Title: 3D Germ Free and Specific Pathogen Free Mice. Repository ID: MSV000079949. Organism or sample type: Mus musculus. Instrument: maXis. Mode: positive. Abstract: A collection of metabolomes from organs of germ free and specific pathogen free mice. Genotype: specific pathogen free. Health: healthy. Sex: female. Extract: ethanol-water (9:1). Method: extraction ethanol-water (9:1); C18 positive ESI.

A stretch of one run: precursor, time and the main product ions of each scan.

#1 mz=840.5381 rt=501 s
strong (>30%): 184.0732
medium (5-30%): 86.1016 160.9860 175.1079 182.0910 190.1525 248.2433 267.1503 339.2885 539.3822 558.7819 583.4277 664.4883 664.5293 678.4766 808.5323 823.5278 838.5559

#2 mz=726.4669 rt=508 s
strong (>30%): 184.0738 373.2131
medium (5-30%): 86.0942 166.0593 185.0782 188.0284 196.0385 241.1504 267.2734 314.3049 320.0364 327.8681 341.3064 374.2155 394.9959 397.2114 589.5293 665.3127

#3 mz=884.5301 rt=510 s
strong (>30%): 184.0737
medium (5-30%): 104.1040 185.0766 215.1063 313.2698 353.2768 496.3372 503.1388 609.4450 625.5131 815.4422 821.4532 862.5493 880.5575 881.5609 882.5598 882.6017 884.5333

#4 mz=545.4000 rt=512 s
strong (>30%): 545.3994
medium (5-30%): 123.0566 141.9520 155.0045 184.0727 186.0196 195.2351 210.0145 227.1090 243.2946 312.3172 319.2229 322.2632 349.2035 363.3254 367.3376 392.2396 487.2372

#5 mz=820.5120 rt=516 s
strong (>30%): 184.0723 637.4420 638.4445 761.4332 762.4421 820.5107
medium (5-30%): 191.1239 399.3895 445.7849 519.2551 565.5872 635.4364 659.4448 683.4575 760.4355 763.4390 817.4796 818.4872

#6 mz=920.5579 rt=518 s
strong (>30%): 184.0745 861.4870 862.4924 918.5464 920.5644
medium (5-30%): 327.3173 341.2941 601.4470 735.4732 737.4962 738.4808 859.4669 859.5630 860.4777 863.5046 864.4847 916.5803 918.7374

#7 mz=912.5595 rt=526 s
strong (>30%): 184.0733
medium (5-30%): 180.0760 185.0776 315.2114 426.2567 504.3210 537.3937 604.3031 689.2747 734.4833 744.4185 812.5194 876.5221 895.5396 896.5573 909.5441 910.5616 912.5665

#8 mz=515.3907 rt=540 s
strong (>30%): 239.2374 257.2462 258.2486 515.3907
medium (5-30%): 101.0620 109.1034 123.1153 137.1337 138.1435 143.0190 201.0185 232.9518 275.2423 276.2587 285.1577 307.2617 320.1897 513.3973

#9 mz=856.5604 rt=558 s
strong (>30%): 184.0735
medium (5-30%): 102.1358 185.0769 341.3110 677.4629 838.5646 854.5424 856.5695
weak (<5%): 110.0584 143.9864 169.1216 187.1191 197.1338 243.1053 622.8360 671.5622 703.9595 779.7504

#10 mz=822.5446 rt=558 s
strong (>30%): 184.0733
medium (5-30%): 87.0485 146.1147 159.8377 185.0742 213.1283 300.1494 339.2859 415.2071 567.4560 627.4433 653.4908 665.5062 801.6088 805.5233 807.5538 818.5717 820.5510

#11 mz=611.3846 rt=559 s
strong (>30%): 611.3833
medium (5-30%): 87.0439 126.8717 140.0704 145.0852 200.1240 201.1168 203.1256 229.1460 295.1831 301.1660 353.2038 353.2411 425.3250 436.1794 457.7496 475.1665 609.4050

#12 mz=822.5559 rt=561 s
strong (>30%): 184.0743
medium (5-30%): 155.0069 160.9833 184.1238 185.0763 233.1731 327.3465 364.8841 404.7426 439.3450 637.3512 643.4833 663.5004 682.6627 761.4406 805.5648 806.5641 820.4948
